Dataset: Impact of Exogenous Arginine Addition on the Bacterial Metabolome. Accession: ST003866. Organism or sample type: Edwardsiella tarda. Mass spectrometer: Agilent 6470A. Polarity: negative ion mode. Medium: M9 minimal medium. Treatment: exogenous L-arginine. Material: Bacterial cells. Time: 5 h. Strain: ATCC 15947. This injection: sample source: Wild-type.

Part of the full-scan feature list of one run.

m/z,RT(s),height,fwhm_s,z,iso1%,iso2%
475.779,34,1.5e6,4,-,-,-
300.831,34,1.5e6,10,-,-,-
615.711,34,1.4e6,2,-,-,-
350.857,34,1.1e6,4,-,-,-
312.841,34,1.0e6,8,-,-,-
413.790,34,8.7e5,3,-,-,-
597.720,34,7.6e5,3,-,-,-
497.812,34,7.5e5,2,-,-,-
466.794,34,7.1e5,7,-,-,-
618.763,34,7.0e5,7,-,-,-
358.846,34,7.0e5,7,-,-,-
567.726,34,5.9e5,2,-,-,-
403.848,34,5.7e5,10,-,-,-
452.789,34,4.7e5,5,-,-,-
118.942,34,4.7e5,10,-,-,-
463.767,34,4.6e5,6,-,-,-
349.867,34,3.1e6,13,-,-,-
398.759,34,1.9e6,7,-,-,-
306.859,34,1.4e6,4,-,-,-
325.833,34,1.2e6,11,-,-,-
290.853,34,1.1e6,3,-,-,-
385.844,34,1.1e6,6,-,-,-
400.756,34,6.6e5,7,-,-,-
190.911,34,6.2e5,3,-,-,-
667.704,34,5.5e5,3,-,-,-
396.837,34,4.9e5,3,-,-,-
121.950,34,6.9e5,14,-,-,-
566.771,34,5.4e5,6,-,-,-
170.045,34,4.9e5,301,-,-,-
457.762,34,4.7e5,22,-,-,-
184.060,34,4.5e5,24,-,-,-
190.944,34,5.6e5,5,-,-,-
190.938,35,2.2e6,6,-,-,-
328.826,35,2.9e6,11,-,-,-
521.773,35,1.5e6,22,-,-,-
612.678,35,4.6e5,6,-,-,-
190.920,35,1.2e6,8,-,-,-
252.829,35,6.4e5,9,-,-,-
342.834,35,5.5e5,9,-,-,-
174.932,36,2.1e6,24,-,-,-
187.941,36,1.4e6,33,-,-,-
430.011,36,1.4e6,32,-,-,-
196.884,36,6.9e5,16,-,-,-
327.831,36,1.1e6,11,-,-,-
190.924,37,3.1e6,7,-,-,-
204.943,37,1.1e6,19,-,-,-
256.920,37,5.2e5,21,-,-,-
466.746,38,7.0e5,9,-,-,-
403.555,38,2.2e6,8,2,25,-
472.833,38,1.3e6,11,-,-,-
408.822,39,1.3e6,13,-,-,-
316.800,39,1.1e6,10,-,-,-
406.846,39,8.9e5,30,-,-,-
417.854,39,5.7e5,13,-,-,-
330.807,39,5.0e5,12,-,-,-
326.903,39,1.2e6,30,-,-,-
318.797,39,7.0e5,11,-,-,-
248.887,39,6.0e5,30,-,-,-
376.812,39,5.1e5,12,-,-,-
197.889,40,1.1e6,18,-,-,-
138.906,41,1.5e6,20,-,-,-
127.002,41,4.9e5,5,-,-,-
178.903,41,8.3e5,20,-,-,-
170.870,42,2.7e6,29,-,-,-
172.867,42,1.8e6,28,-,-,-
126.880,42,1.5e6,24,-,-,-
128.877,42,9.6e5,25,-,-,-
154.973,42,5.7e5,32,-,-,-
330.826,42,5.3e5,28,-,-,-
362.783,45,1.1e6,15,1,19,-
299.919,45,6.9e5,31,-,-,-
443.757,45,5.5e5,28,-,-,-
127.002,45,4.4e5,26,-,-,-
294.830,46,7.7e5,25,-,-,-
290.853,47,2.9e6,25,1,14,-
179.902,48,5.2e5,32,-,-,-
297.827,49,2.0e6,31,-,-,-
216.853,49,6.7e5,25,-,-,-
159.886,49,4.9e5,25,-,-,-
221.902,49,4.6e5,30,-,-,-
357.838,50,6.5e5,32,-,-,-
375.843,51,2.2e6,29,-,-,-
385.832,51,5.9e5,26,-,-,-
234.761,51,5.3e5,23,-,-,-
523.773,51,4.9e5,26,-,-,-
379.786,51,4.6e5,23,-,-,-
274.858,52,7.4e5,27,-,-,-
136.893,53,5.0e5,16,-,-,-
232.763,53,7.3e5,23,-,-,-
116.904,54,5.0e5,14,-,-,-
190.880,54,4.5e5,17,-,-,-
138.859,56,8.9e5,26,-,-,-
116.950,56,4.9e5,9,-,-,-
230.766,56,4.8e5,23,-,-,-
196.921,56,4.6e5,30,-,-,-
136.893,58,4.9e5,4,-,-,-
275.918,60,8.3e5,20,-,-,-
416.846,60,5.3e5,23,-,-,-
194.923,61,2.9e6,45,-,-,-
146.922,61,1.8e6,45,-,-,-
218.853,61,5.2e5,23,-,-,-
209.934,61,4.7e5,156,-,-,-
118.925,61,1.3e6,18,-,-,-
136.893,61,4.8e5,4,-,-,-
105.018,62,3.2e6,52,-,-,-
135.029,62,8.6e5,12,-,-,-
184.915,63,7.3e5,23,-,-,-
209.926,63,1.7e6,239,-,-,-
118.925,63,1.3e6,3,-,-,-
299.824,63,7.0e5,31,-,-,-
348.859,64,1.8e6,27,-,-,-
420.840,64,1.3e6,20,-,-,-
356.830,64,1.2e6,19,-,-,-
500.784,64,7.5e5,20,-,-,-
116.951,64,5.4e5,8,-,-,-
353.855,64,5.2e5,18,1,33,-
329.837,64,4.6e5,12,-,-,-
309.856,64,3.7e6,23,-,-,-
311.851,64,1.4e6,22,-,-,-
342.824,64,8.9e5,18,-,-,-
378.778,64,6.4e5,16,-,-,-
163.940,64,5.8e5,145,-,-,-
311.834,64,5.3e5,15,-,-,-
118.931,64,4.4e5,12,-,-,-
437.813,67,2.9e6,7,1,17,45
466.816,67,1.2e6,7,-,-,-
369.860,67,1.2e6,7,-,-,-
346.811,67,4.9e5,6,-,-,-
324.881,67,2.6e6,6,-,-,-
482.811,67,2.3e6,7,-,-,-
310.857,67,2.2e6,7,1,11,47
388.873,67,1.9e6,9,-,-,-
489.828,67,1.6e6,5,-,-,-
319.889,67,1.4e6,6,-,-,-
518.831,67,1.1e6,5,-,-,-
468.816,67,9.8e5,6,1,33,54
361.889,67,7.4e5,6,-,-,-
619.786,67,7.1e5,4,-,-,-
697.730,67,6.9e5,3,-,-,-
130.964,67,6.5e5,5,-,-,-
612.769,67,6.3e5,5,-,-,-
226.965,67,6.3e5,11,-,-,-
570.772,67,6.0e5,4,-,-,-
495.841,67,5.9e5,5,-,-,-
520.831,67,5.5e5,5,-,-,-
441.809,67,5.5e5,7,-,-,-
448.848,67,5.1e5,4,-,-,-
463.852,67,5.0e5,4,-,-,-
426.839,67,4.8e5,3,-,-,-
435.818,67,4.5e5,6,-,-,-
418.894,68,3.2e6,4,1,20,15
308.906,68,3.1e6,4,-,-,-
502.859,68,2.7e6,4,-,-,-
551.799,68,2.6e6,4,1,30,-
323.883,68,2.3e6,4,-,-,-
234.977,68,2.3e6,5,-,-,-
330.838,68,2.0e6,4,1,13,-
193.926,68,1.7e6,5,-,-,-
567.771,68,1.5e6,5,1,19,48
424.843,68,1.4e6,4,-,-,-
580.802,68,1.3e6,4,-,-,-
296.882,68,1.3e6,4,-,-,-
454.839,68,1.3e6,4,-,-,-
438.864,68,1.2e6,3,-,-,-
334.924,68,1.2e6,4,-,-,-
318.890,68,1.2e6,6,-,-,-
440.814,68,1.1e6,5,-,-,-
408.873,68,1.0e6,4,-,-,-
632.817,68,9.3e5,3,-,-,-
548.852,68,9.1e5,3,-,-,-
582.802,68,8.4e5,4,-,-,-
694.788,68,8.2e5,3,-,-,-
339.884,68,8.1e5,6,-,-,-
200.880,68,7.5e5,6,-,-,-
264.987,68,7.2e5,4,-,-,-
247.885,68,7.1e5,6,-,-,-
538.829,68,7.0e5,3,-,-,-
681.757,68,6.9e5,3,-,-,-
440.888,68,6.3e5,8,-,-,-
442.814,68,5.9e5,5,-,-,-
289.888,68,5.8e5,7,-,-,-
554.802,68,5.8e5,3,-,-,-
420.811,68,5.5e5,7,-,-,-
356.923,68,5.5e5,5,-,-,-
149.936,68,5.5e5,6,-,-,-
364.935,68,5.1e5,3,-,-,-
419.845,68,4.9e5,4,-,-,-
449.847,68,4.7e5,4,-,-,-
314.852,68,4.6e5,7,-,-,-
499.818,68,4.4e5,5,-,-,-
486.881,68,4.4e5,4,-,-,-
118.965,69,2.0e6,5,-,-,-
333.894,69,1.4e6,6,-,-,-
275.906,69,1.3e6,6,-,-,-
337.888,69,1.3e6,6,-,-,-
191.945,69,9.9e5,6,-,-,-
130.982,69,9.4e5,5,-,-,-
405.863,69,8.8e5,4,-,-,-
376.844,69,8.7e5,5,-,-,-
281.854,69,8.3e5,7,-,-,-
